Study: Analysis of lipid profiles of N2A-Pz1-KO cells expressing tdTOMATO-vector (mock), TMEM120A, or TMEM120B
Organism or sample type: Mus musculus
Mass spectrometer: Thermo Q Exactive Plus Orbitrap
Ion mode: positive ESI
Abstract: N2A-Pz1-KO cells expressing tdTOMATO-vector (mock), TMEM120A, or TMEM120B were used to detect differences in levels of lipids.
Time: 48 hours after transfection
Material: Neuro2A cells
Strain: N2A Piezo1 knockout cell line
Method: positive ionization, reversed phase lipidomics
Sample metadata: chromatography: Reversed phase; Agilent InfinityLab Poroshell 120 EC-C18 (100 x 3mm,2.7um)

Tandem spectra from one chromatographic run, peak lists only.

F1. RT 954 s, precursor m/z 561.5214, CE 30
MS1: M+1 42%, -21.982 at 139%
> 50 %: 561.5212. 10–50 %: 97.0349. ≤ 10 %: 167.1127,195.9080,276.9095,300.9096,353.0440,533.1422.

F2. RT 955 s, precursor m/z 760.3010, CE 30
> 50 %: 184.0731. 10–50 %: 314.3048,760.3000. ≤ 10 %: 57.0707,62.0244,71.0861,86.0970,97.0375,124.9997.

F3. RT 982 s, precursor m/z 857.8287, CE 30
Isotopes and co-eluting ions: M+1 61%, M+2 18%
> 50 %: 71.0862,85.1017,97.0351. 10–50 %: 71.9752,201.7760,203.0626,468.3741,503.1151,809.4057.

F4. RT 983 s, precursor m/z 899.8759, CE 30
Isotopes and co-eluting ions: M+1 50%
> 50 %: 88.1126. ≤ 10 %: 600.5049,602.5223.

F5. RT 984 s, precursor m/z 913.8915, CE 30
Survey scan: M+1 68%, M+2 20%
> 50 %: 102.1281.

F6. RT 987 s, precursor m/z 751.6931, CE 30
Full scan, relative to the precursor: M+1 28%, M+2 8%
> 50 %: 88.1126. 10–50 %: 63.9829,89.1162,97.0352,138.9564,202.8264,457.0543,500.1675,579.9997,629.2242,670.6917,704.9010.

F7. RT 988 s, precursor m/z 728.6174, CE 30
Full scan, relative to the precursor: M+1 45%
> 50 %: 97.0346,195.0995,563.4426. 10–50 %: 62.9275,83.0108,167.1041,202.1091,211.0938,426.7081,485.9927.

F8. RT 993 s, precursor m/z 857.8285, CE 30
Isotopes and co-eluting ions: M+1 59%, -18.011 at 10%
> 50 %: 89.0133,94.8547,97.0350,142.0039,184.0728.

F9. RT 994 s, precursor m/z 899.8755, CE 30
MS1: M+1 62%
> 50 %: 88.1126. ≤ 10 %: 81.0704,95.0858,97.0384,578.5201.

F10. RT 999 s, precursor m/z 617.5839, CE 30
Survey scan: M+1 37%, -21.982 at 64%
> 50 %: 617.5840. ≤ 10 %: 66.9434,97.0342,192.0617,319.3272,561.9133,573.6534,579.9257.

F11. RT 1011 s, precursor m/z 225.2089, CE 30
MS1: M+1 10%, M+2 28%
> 50 %: 102.1281. 10–50 %: 88.1126. ≤ 10 %: 158.9767.

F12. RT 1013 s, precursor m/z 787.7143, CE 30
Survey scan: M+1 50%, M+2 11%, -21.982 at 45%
> 50 %: 787.7142. 10–50 %: 184.0731. ≤ 10 %: 57.0707,71.0863,80.9730,85.1017,97.0376,117.9438,127.9311,239.9290,551.6682,559.5133.

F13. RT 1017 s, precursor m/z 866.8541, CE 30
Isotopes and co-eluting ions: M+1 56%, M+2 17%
> 50 %: 102.1281. ≤ 10 %: 60.0815,95.0861,593.5380.

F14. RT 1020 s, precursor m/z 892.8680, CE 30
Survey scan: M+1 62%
> 50 %: 102.1281. ≤ 10 %: 97.0339.

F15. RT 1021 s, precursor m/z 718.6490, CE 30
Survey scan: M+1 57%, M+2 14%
> 50 %: 97.0341,184.0728,370.3525. 10–50 %: 58.0594,95.0854,201.0909,230.9311,271.2906,624.3323.

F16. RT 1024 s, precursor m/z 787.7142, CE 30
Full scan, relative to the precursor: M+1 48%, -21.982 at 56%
> 50 %: 787.7133. 10–50 %: 97.0377,184.0732. ≤ 10 %: 57.0705,181.1541,193.9172,201.0349,209.2292,593.2400,598.5732,714.1099,754.4005.

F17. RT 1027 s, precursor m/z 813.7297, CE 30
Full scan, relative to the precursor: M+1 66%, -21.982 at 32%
> 50 %: 813.7292. ≤ 10 %: 57.0343,57.0706,71.0863,81.9139,97.0345,97.0401,184.0741,263.0374,378.0187,448.5024.

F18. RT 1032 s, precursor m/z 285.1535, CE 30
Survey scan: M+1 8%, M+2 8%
> 50 %: 116.9663,158.9765. 10–50 %: 140.9659,156.9972,159.0128,197.0282,199.0440,201.0230,201.0594,241.0904,243.0700,243.1066. ≤ 10 %: 183.0126,185.0291,225.0591.

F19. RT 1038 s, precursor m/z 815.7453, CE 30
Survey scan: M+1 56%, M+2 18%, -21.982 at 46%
> 50 %: 815.7451. ≤ 10 %: 57.0343,57.0706,60.8907,71.0863,85.1019,97.0388,115.8387,184.0735,537.5265.

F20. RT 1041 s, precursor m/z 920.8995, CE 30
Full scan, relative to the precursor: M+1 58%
> 50 %: 102.1281.

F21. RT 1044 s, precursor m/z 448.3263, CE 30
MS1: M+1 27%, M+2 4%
> 50 %: 88.1126.

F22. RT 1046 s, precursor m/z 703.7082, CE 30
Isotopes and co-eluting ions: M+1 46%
> 50 %: 97.0370,184.0731. 10–50 %: 66.0543,329.9723,461.3937.

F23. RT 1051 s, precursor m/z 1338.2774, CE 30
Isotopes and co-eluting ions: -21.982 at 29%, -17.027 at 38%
> 50 %: 680.6322,681.6359. 10–50 %: 312.2885.

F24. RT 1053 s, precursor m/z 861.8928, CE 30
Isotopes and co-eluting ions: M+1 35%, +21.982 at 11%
> 50 %: 861.8925. 10–50 %: 71.0862,270.3148,271.3178,565.6034,566.6054. ≤ 10 %: 85.1019,94.8997,97.0330,97.0399,134.0073,287.0315,378.0744,411.1365,465.9610,766.5454.

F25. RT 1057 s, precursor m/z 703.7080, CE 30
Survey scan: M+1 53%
> 50 %: 97.0380. 10–50 %: 60.9608,202.9965,203.0193,280.1437,353.8379,531.8120.

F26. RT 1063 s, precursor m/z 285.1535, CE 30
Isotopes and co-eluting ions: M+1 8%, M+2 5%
> 50 %: 116.9663,158.9765. 10–50 %: 140.9660,156.9974,159.0127,199.0442,201.0229,201.0595,241.0905,243.0697,243.1063. ≤ 10 %: 95.0858,97.0397,142.9819,183.0131,197.0284.

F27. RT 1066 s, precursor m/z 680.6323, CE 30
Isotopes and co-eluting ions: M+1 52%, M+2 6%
> 50 %: 680.6322. 10–50 %: 312.2886. ≤ 10 %: 85.1020,88.1126,97.0375,141.9938,147.1166,161.1319,369.3486,385.3692.

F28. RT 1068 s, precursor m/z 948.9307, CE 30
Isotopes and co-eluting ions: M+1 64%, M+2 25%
> 50 %: 102.1280.

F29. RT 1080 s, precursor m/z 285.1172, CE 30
> 50 %: 116.9663,158.9764. 10–50 %: 140.9659,156.9973,159.0129,199.0442,201.0231,201.0595,241.0902,243.0697,243.1066. ≤ 10 %: 142.9816,183.0127,197.0281.

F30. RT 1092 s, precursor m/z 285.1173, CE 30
> 50 %: 116.9663,158.9765. 10–50 %: 140.9660,156.9973,159.0129,199.0443,201.0234,201.0599,241.0910,243.0699,243.1069. ≤ 10 %: 142.9817,183.0129,197.0285.

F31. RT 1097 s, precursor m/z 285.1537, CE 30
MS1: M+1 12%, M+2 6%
> 50 %: 116.9664,158.9765. 10–50 %: 97.0389,140.9655,156.9975,159.0129,199.0445,201.0233,201.0598,241.0908,243.0699,243.1069. ≤ 10 %: 142.9820,183.0135,197.0280.

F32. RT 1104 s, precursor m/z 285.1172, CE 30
> 50 %: 116.9663,158.9765. 10–50 %: 140.9656,156.9974,159.0127,199.0439,201.0232,201.0596,241.0902,243.0699,243.1065. ≤ 10 %: 142.9815,183.0129,197.0286.

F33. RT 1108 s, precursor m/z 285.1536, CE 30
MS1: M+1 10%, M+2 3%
> 50 %: 116.9663,158.9766. 10–50 %: 140.9657,156.9972,159.0127,197.0281,199.0439,201.0230,201.0596,241.0906,243.0701,243.1065. ≤ 10 %: 142.9818,183.0127,185.0289.

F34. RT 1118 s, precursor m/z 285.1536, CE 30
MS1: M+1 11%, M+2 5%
> 50 %: 116.9663,158.9765. 10–50 %: 97.0361,140.9660,156.9972,159.0128,199.0444,201.0232,201.0594,241.0904,243.0699,243.1068. ≤ 10 %: 142.9818,183.0132,197.0287.

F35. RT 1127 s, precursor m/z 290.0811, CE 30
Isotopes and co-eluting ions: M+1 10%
> 50 %: 205.9872. 10–50 %: 187.9767,246.0184,248.0342. ≤ 10 %: 145.9665,198.2214.

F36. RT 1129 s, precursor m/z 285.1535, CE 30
> 50 %: 116.9663,158.9765. 10–50 %: 140.9661,156.9973,159.0127,199.0439,201.0230,201.0594,241.0904,243.0704,243.1069. ≤ 10 %: 183.0128,197.0288,225.0597.

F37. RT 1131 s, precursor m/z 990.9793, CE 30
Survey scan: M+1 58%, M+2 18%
> 50 %: 88.1125. ≤ 10 %: 97.0351,691.6496.

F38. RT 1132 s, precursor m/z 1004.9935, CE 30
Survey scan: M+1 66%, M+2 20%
> 50 %: 102.1280. ≤ 10 %: 97.0373,698.7820.

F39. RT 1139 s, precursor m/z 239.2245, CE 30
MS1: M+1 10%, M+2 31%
> 50 %: 102.1280. ≤ 10 %: 59.0499,89.0601,105.0338,163.0749.

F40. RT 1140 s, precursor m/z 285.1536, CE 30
> 50 %: 116.9663,158.9766. 10–50 %: 140.9659,156.9973,159.0129,199.0443,201.0233,201.0596,241.0909,243.0701,243.1067. ≤ 10 %: 71.9436,97.0366,183.0134,185.0287,197.0285.

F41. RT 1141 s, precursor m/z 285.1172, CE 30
> 50 %: 116.9663,158.9765. 10–50 %: 140.9656,156.9974,159.0126,197.0286,199.0439,201.0232,201.0597,241.0901,243.0697,243.1068. ≤ 10 %: 142.9816,183.0130.

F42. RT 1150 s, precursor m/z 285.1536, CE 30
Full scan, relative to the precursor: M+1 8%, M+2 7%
> 50 %: 116.9663,158.9765. 10–50 %: 140.9660,156.9970,159.0129,197.0285,199.0442,201.0230,201.0595,241.0906,243.0698,243.1062. ≤ 10 %: 142.9816,183.0129,225.0591.

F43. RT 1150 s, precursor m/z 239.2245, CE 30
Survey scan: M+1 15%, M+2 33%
> 50 %: 102.1281. ≤ 10 %: 59.0499,89.0602,105.0338,163.0753.

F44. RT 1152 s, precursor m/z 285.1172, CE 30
> 50 %: 116.9664,158.9765. 10–50 %: 140.9658,156.9973,159.0127,199.0439,201.0235,201.0597,241.0908,243.0697,243.1065. ≤ 10 %: 97.0353,98.9562,142.9812,185.0289,197.0287.

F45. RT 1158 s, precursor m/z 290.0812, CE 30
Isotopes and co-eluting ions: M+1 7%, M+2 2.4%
> 50 %: 205.9873. 10–50 %: 71.8894,187.9768,246.0186,248.0344. ≤ 10 %: 97.0372,145.9662,163.9770,198.2220,230.0244.

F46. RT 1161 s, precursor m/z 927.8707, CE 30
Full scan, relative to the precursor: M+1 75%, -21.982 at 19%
> 50 %: 927.8693. ≤ 10 %: 71.0861,97.0351,103.0914,103.0982,225.1348,263.9081,277.1175,320.9702,396.3933,920.4599.

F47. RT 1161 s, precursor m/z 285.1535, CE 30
> 50 %: 116.9663,158.9765. 10–50 %: 140.9659,156.9975,159.0127,197.0282,199.0442,201.0232,201.0594,241.0908,243.0699,243.1067. ≤ 10 %: 142.9821.

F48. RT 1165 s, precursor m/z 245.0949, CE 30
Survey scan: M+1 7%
> 50 %: 118.9545. 10–50 %: 80.9483,161.0010,174.9805. ≤ 10 %: 104.9924,141.9704,227.1835.

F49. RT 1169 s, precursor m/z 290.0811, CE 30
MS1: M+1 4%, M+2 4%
> 50 %: 205.9874. 10–50 %: 187.9769,246.0188,248.0342. ≤ 10 %: 163.9765,198.2209,272.2574.

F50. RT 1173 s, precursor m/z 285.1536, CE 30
> 50 %: 116.9663,158.9765. 10–50 %: 140.9659,156.9971,159.0128,199.0442,201.0230,201.0597,241.0906,243.0699,243.1068. ≤ 10 %: 142.9820,197.0285.

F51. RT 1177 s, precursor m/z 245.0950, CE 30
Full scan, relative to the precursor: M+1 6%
> 50 %: 118.9544. 10–50 %: 80.9483,161.0009,174.9800. ≤ 10 %: 104.9928,134.9489,203.0476,227.1829.
